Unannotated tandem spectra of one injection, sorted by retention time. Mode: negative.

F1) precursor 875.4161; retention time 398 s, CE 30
strong (>30%): 875.4160
weak (<5%): 831.4175

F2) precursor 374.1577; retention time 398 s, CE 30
strong (>30%): 197.1313 241.1169
medium (5-30%): 61.9881 128.0364 222.0495 223.0522 223.2577 224.2495 225.2361 225.8863 320.0757
weak (<5%): 131.0452 222.9433

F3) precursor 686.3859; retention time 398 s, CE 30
strong (>30%): 141.0142 642.3478 668.2849

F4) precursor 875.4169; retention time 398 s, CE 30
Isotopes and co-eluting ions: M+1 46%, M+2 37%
strong (>30%): 875.4152
medium (5-30%): 831.3742
weak (<5%): 872.6083

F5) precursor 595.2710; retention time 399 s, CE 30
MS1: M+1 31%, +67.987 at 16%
strong (>30%): 456.2097 595.2635
medium (5-30%): 577.1766

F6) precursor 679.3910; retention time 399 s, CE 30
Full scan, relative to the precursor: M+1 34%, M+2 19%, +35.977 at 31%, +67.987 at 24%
strong (>30%): 679.3967
medium (5-30%): 577.2693
weak (<5%): 484.0911

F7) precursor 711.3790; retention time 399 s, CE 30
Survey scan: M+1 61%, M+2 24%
strong (>30%): 711.3706
medium (5-30%): 145.0631
weak (<5%): 580.2689 681.3918

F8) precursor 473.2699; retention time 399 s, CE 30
strong (>30%): 443.2454 443.2674 473.2737
medium (5-30%): 61.9895 114.0160 131.0455 186.1236 429.2426

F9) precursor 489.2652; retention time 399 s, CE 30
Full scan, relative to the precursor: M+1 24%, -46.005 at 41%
strong (>30%): 459.2556 489.2588
medium (5-30%): 315.2053 471.2549

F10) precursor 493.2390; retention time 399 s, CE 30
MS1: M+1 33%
strong (>30%): 186.0385 463.2253 493.2380
medium (5-30%): 463.2514

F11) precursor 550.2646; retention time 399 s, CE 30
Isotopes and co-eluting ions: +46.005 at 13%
strong (>30%): 169.0694 520.2526 550.2617

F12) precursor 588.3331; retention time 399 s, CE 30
strong (>30%): 500.2795 544.2310 544.3118 588.3310
medium (5-30%): 459.1949 544.2843
weak (<5%): 227.1051 459.2115

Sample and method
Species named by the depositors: Galaxea fascicularis, Clavularia inflata
MS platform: ABI Sciex 6600 TripleTOF
Method: HILIC, negative mode
Time: 72 h
Treatment: heat stress (33 °C)
Material: whole coral holobiont
Data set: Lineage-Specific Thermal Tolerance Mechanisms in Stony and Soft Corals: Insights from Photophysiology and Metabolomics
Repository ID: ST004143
